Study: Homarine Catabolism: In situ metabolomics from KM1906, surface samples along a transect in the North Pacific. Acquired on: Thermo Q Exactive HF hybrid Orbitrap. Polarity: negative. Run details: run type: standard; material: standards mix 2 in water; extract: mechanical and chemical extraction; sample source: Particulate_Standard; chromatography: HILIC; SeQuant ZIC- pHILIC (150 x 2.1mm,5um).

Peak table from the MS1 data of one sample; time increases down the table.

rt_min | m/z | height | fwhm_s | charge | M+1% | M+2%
5.71 | 281.249 | 2.1e5 | 30 | - | - | -
5.71 | 210.932 | 1.1e5 | 7 | - | - | -
5.72 | 235.121 | 3.0e5 | 72 | - | - | -
5.72 | 84.016 | 1.6e5 | 9 | - | - | -
5.77 | 227.056 | 2.6e5 | 17 | - | - | -
5.78 | 61.115 | 1.5e5 | 34 | - | - | -
5.80 | 115.039 | 1.8e5 | 18 | - | - | -
5.80 | 239.140 | 1.7e5 | 9 | - | - | -
5.80 | 297.153 | 1.3e5 | 7 | - | - | -
5.81 | 381.007 | 2.5e5 | 34 | - | - | -
5.81 | 536.174 | 2.1e5 | 20 | - | - | -
5.81 | 307.062 | 1.9e5 | 22 | - | - | -
5.84 | 212.132 | 1.2e5 | 21 | - | - | -
5.86 | 487.132 | 2.1e5 | 25 | - | - | -
5.86 | 135.970 | 1.6e5 | 37 | - | - | -
5.87 | 339.200 | 1.6e5 | 7 | - | - | -
5.90 | 345.094 | 2.8e5 | 30 | - | - | -
5.90 | 187.097 | 1.4e5 | 5 | - | - | -
5.90 | 212.876 | 1.2e5 | 8 | - | - | -
5.93 | 425.014 | 1.3e5 | 21 | - | - | -
5.93 | 210.932 | 1.3e5 | 7 | - | - | -
5.93 | 313.931 | 1.2e5 | 9 | - | - | -
5.95 | 227.050 | 2.2e5 | 22 | - | - | -
5.96 | 90.970 | 1.1e5 | 10 | - | - | -
5.98 | 242.176 | 2.5e5 | 26 | - | - | -
5.98 | 466.069 | 1.8e5 | 13 | - | - | -
5.98 | 94.931 | 1.5e5 | 11 | - | - | -
5.98 | 128.034 | 1.5e5 | 11 | - | - | -
5.98 | 167.057 | 1.2e5 | 19 | - | - | -
5.98 | 95.028 | 8.9e4 | 8 | - | - | -
5.99 | 228.070 | 1.2e5 | 10 | - | - | -
6.01 | 502.011 | 1.8e5 | 16 | - | - | -
6.01 | 107.035 | 1.3e5 | 7 | - | - | -
6.04 | 187.097 | 1.2e5 | 7 | - | - | -
6.05 | 61.001 | 2.9e5 | 25 | - | - | -
6.05 | 154.087 | 1.8e5 | 70 | - | - | -
6.05 | 148.112 | 1.5e5 | 33 | - | - | -
6.05 | 339.200 | 1.3e5 | 22 | - | - | -
6.05 | 98.024 | 1.1e5 | 15 | - | - | -
6.05 | 80.916 | 1.0e5 | 21 | - | - | -
6.07 | 103.030 | 1.9e5 | 14 | - | - | -
6.07 | 117.091 | 1.7e5 | 53 | - | - | -
6.08 | 101.005 | 3.4e5 | 15 | - | - | -
6.10 | 100.761 | 1.9e5 | 6 | - | - | -
6.12 | 141.001 | 2.0e5 | 5 | - | - | -
6.12 | 84.008 | 1.2e5 | 18 | - | - | -
6.13 | 416.077 | 2.5e5 | 10 | - | - | -
6.15 | 239.140 | 1.9e5 | 61 | - | - | -
6.16 | 92.024 | 3.0e5 | 28 | - | - | -
6.18 | 61.998 | 1.7e5 | 16 | - | - | -
6.18 | 93.020 | 1.1e5 | 14 | - | - | -
6.18 | 82.029 | 1.0e5 | 11 | - | - | -
6.19 | 330.051 | 9.7e4 | 10 | - | - | -
6.21 | 132.056 | 2.0e5 | 7 | - | - | -
6.21 | 206.163 | 9.9e4 | 18 | - | - | -
6.22 | 293.176 | 1.8e5 | 44 | - | - | -
6.22 | 378.931 | 1.1e5 | 12 | - | - | -
6.24 | 212.017 | 1.5e5 | 26 | - | - | -
6.24 | 64.000 | 1.2e5 | 11 | - | - | -
6.24 | 61.001 | 1.2e5 | 6 | - | - | -
6.25 | 297.153 | 1.1e5 | 31 | - | - | -
6.25 | 238.128 | 1.1e5 | 12 | - | - | -
6.25 | 134.960 | 1.0e5 | 5 | - | - | -
6.28 | 129.091 | 2.3e5 | 46 | - | - | -
6.28 | 227.046 | 1.7e5 | 7 | - | - | -
6.30 | 454.045 | 1.2e5 | 11 | - | - | -
6.31 | 61.001 | 2.7e5 | 16 | - | - | -
6.31 | 212.132 | 1.4e5 | 43 | - | - | -
6.33 | 114.935 | 2.1e5 | 13 | - | - | -
6.33 | 169.098 | 1.2e5 | 41 | - | - | -
6.34 | 227.050 | 1.5e5 | 8 | - | - | -
6.34 | 219.175 | 8.8e4 | 10 | - | - | -
6.36 | 208.934 | 1.3e5 | 10 | - | - | -
6.37 | 300.953 | 1.7e5 | 24 | - | - | -
6.39 | 87.044 | 3.7e5 | 138 | - | - | -
6.39 | 125.990 | 2.5e5 | 30 | - | - | -
6.39 | 138.019 | 1.1e5 | 6 | - | - | -
6.39 | 64.000 | 1.1e5 | 12 | - | - | -
6.40 | 212.236 | 3.6e5 | 8 | - | - | -
6.40 | 86.024 | 2.1e5 | 25 | - | - | -
6.40 | 114.935 | 1.7e5 | 5 | - | - | -
6.40 | 299.956 | 1.3e5 | 30 | - | - | -
6.40 | 95.028 | 1.3e5 | 18 | - | - | -
6.40 | 125.063 | 1.2e5 | 12 | - | - | -
6.40 | 248.080 | 8.9e4 | 5 | - | - | -
6.40 | 123.881 | 7.8e4 | 8 | - | - | -
6.42 | 330.051 | 1.7e5 | 14 | - | - | -
6.43 | 122.975 | 2.1e5 | 53 | - | - | -
6.43 | 419.106 | 1.5e5 | 23 | - | - | -
6.43 | 502.011 | 9.0e4 | 21 | - | - | -
6.45 | 157.012 | 1.8e5 | 21 | - | - | -
6.45 | 228.070 | 1.6e5 | 25 | - | - | -
6.45 | 91.029 | 1.0e5 | 14 | - | - | -
6.48 | 272.972 | 1.9e5 | 22 | - | - | -
6.48 | 227.046 | 1.9e5 | 12 | - | - | -
6.48 | 350.028 | 1.5e5 | 42 | - | - | -
6.49 | 168.050 | 1.2e5 | 26 | - | - | -
6.49 | 378.931 | 1.0e5 | 20 | - | - | -
6.51 | 94.029 | 8.4e4 | 8 | - | - | -
6.54 | 377.934 | 2.0e5 | 21 | - | - | -
6.54 | 167.057 | 1.6e5 | 31 | - | - | -
6.54 | 454.044 | 9.4e4 | 6 | - | - | -
6.58 | 114.935 | 1.8e5 | 15 | - | - | -
6.58 | 84.008 | 8.8e4 | 9 | - | - | -
6.60 | 99.008 | 1.2e5 | 28 | - | - | -
6.61 | 65.013 | 3.6e5 | 5 | - | - | -
6.61 | 132.056 | 3.5e5 | 7 | - | - | -
6.61 | 92.024 | 3.4e5 | 5 | - | - | -
6.61 | 82.029 | 1.3e5 | 10 | - | - | -
6.61 | 98.024 | 1.1e5 | 6 | - | - | -
6.63 | 212.017 | 1.5e5 | 10 | - | - | -
6.63 | 103.020 | 1.2e5 | 12 | - | - | -
6.63 | 269.249 | 9.5e4 | 9 | - | - | -
6.66 | 227.046 | 1.6e5 | 12 | - | - | -
6.66 | 148.112 | 1.0e5 | 12 | - | - | -
6.66 | 103.310 | 9.8e4 | 9 | - | - | -
6.67 | 74.993 | 3.7e5 | 30 | - | - | -
6.67 | 96.984 | 2.9e5 | 82 | - | - | -
6.67 | 136.990 | 1.4e5 | 23 | - | - | -
6.67 | 336.899 | 1.3e5 | 22 | - | - | -
6.67 | 265.148 | 6.6e4 | 7 | - | - | -
6.69 | 454.912 | 1.4e5 | 20 | - | - | -
6.70 | 471.943 | 2.6e5 | 5 | - | - | -
6.70 | 94.037 | 1.8e5 | 27 | - | - | -
6.72 | 128.034 | 2.1e5 | 33 | - | - | -
6.72 | 103.058 | 1.4e5 | 30 | - | - | -
6.72 | 134.972 | 9.9e4 | 53 | - | - | -
6.73 | 235.953 | 2.9e5 | 25 | - | - | -
6.73 | 227.041 | 1.5e5 | 22 | - | - | -
6.75 | 61.017 | 2.6e5 | 6 | - | - | -
6.75 | 194.939 | 1.3e5 | 21 | - | - | -
6.75 | 102.030 | 1.0e5 | 12 | - | - | -
6.75 | 297.153 | 1.0e5 | 22 | - | - | -
6.76 | 102.984 | 3.3e5 | 9 | - | - | -
6.76 | 103.094 | 2.1e5 | 27 | - | - | -
6.76 | 94.931 | 1.1e5 | 17 | - | - | -
6.76 | 468.069 | 7.0e4 | 7 | - | - | -
6.78 | 78.966 | 2.8e5 | 323 | - | - | -
6.78 | 467.071 | 1.9e5 | 14 | - | - | -
6.78 | 210.932 | 1.6e5 | 12 | - | - | -
6.78 | 64.000 | 1.3e5 | 71 | - | - | -
6.78 | 116.934 | 8.5e4 | 32 | - | - | -
6.78 | 233.924 | 8.4e4 | 9 | - | - | -
6.78 | 68.013 | 7.4e4 | 8 | - | - | -
6.79 | 208.934 | 3.5e5 | 12 | - | - | -
6.79 | 123.027 | 9.5e4 | 17 | - | - | -
6.81 | 103.310 | 9.2e4 | 8 | - | - | -
6.81 | 192.911 | 8.7e4 | 5 | - | - | -
6.81 | 238.128 | 8.2e4 | 8 | - | - | -
6.82 | 310.902 | 2.1e5 | 16 | - | - | -
6.82 | 286.912 | 1.4e5 | 12 | - | - | -
6.82 | 313.931 | 1.4e5 | 18 | - | - | -
6.82 | 129.018 | 1.1e5 | 37 | - | - | -
6.82 | 355.100 | 7.1e4 | 23 | - | - | -
6.84 | 544.047 | 2.1e5 | 13 | - | - | -
6.84 | 292.892 | 2.0e5 | 15 | - | - | -
6.84 | 63.961 | 4.5e4 | 5 | - | - | -
6.85 | 96.959 | 2.5e5 | 83 | - | - | -
6.87 | 146.024 | 6.6e4 | 9 | - | - | -
6.87 | 157.086 | 4.9e4 | 8 | - | - | -
6.88 | 289.093 | 3.3e5 | 25 | - | - | -
6.88 | 136.957 | 4.9e4 | 7 | - | - | -
6.90 | 61.001 | 2.6e5 | 28 | - | - | -
6.90 | 107.035 | 1.5e5 | 9 | - | - | -
6.90 | 188.092 | 1.1e5 | 15 | - | - | -
6.90 | 82.040 | 9.2e4 | 15 | - | - | -
6.91 | 202.072 | 2.8e5 | 32 | - | - | -
6.91 | 238.128 | 6.6e4 | 19 | - | - | -
6.93 | 585.215 | 1.9e5 | 25 | - | - | -
6.93 | 61.998 | 1.8e5 | 46 | - | - | -
6.93 | 131.034 | 9.3e4 | 16 | - | - | -
6.96 | 95.028 | 7.6e4 | 6 | - | - | -
6.99 | 255.882 | 1.5e5 | 23 | - | - | -
6.99 | 314.086 | 9.3e4 | 11 | - | - | -
6.99 | 95.984 | 5.9e4 | 9 | - | - | -
7.00 | 334.857 | 7.0e4 | 15 | - | - | -
7.02 | 142.916 | 3.0e5 | 23 | - | - | -
7.02 | 258.965 | 1.5e5 | 22 | - | - | -
7.02 | 408.839 | 1.2e5 | 23 | - | - | -
7.02 | 269.249 | 7.1e4 | 8 | - | - | -
7.03 | 253.884 | 1.5e5 | 13 | - | - | -
7.05 | 256.967 | 1.6e5 | 17 | - | - | -
7.05 | 171.102 | 6.7e4 | 9 | - | - | -
7.05 | 283.630 | 5.6e4 | 4 | - | - | -
7.06 | 90.027 | 7.4e4 | 27 | - | - | -
7.08 | 140.918 | 2.8e5 | 23 | - | - | -
7.08 | 100.039 | 9.1e4 | 5 | - | - | -
7.08 | 143.071 | 5.1e4 | 6 | - | - | -
7.09 | 304.680 | 1.0e5 | 16 | - | - | -
7.09 | 306.678 | 8.6e4 | 6 | - | - | -
7.09 | 72.992 | 6.5e4 | 13 | - | - | -
7.11 | 92.049 | 1.7e5 | 5 | - | - | -
7.11 | 375.032 | 1.0e5 | 14 | - | - | -
7.12 | 212.241 | 1.5e5 | 8 | - | - | -
7.12 | 100.970 | 8.0e4 | 5 | - | - | -
7.12 | 101.076 | 6.9e4 | 6 | - | - | -
7.12 | 96.008 | 5.7e4 | 34 | - | - | -
7.12 | 91.980 | 5.7e4 | 8 | - | - | -
7.12 | 248.080 | 5.6e4 | 13 | - | - | -
7.12 | 314.849 | 4.4e4 | 7 | - | - | -
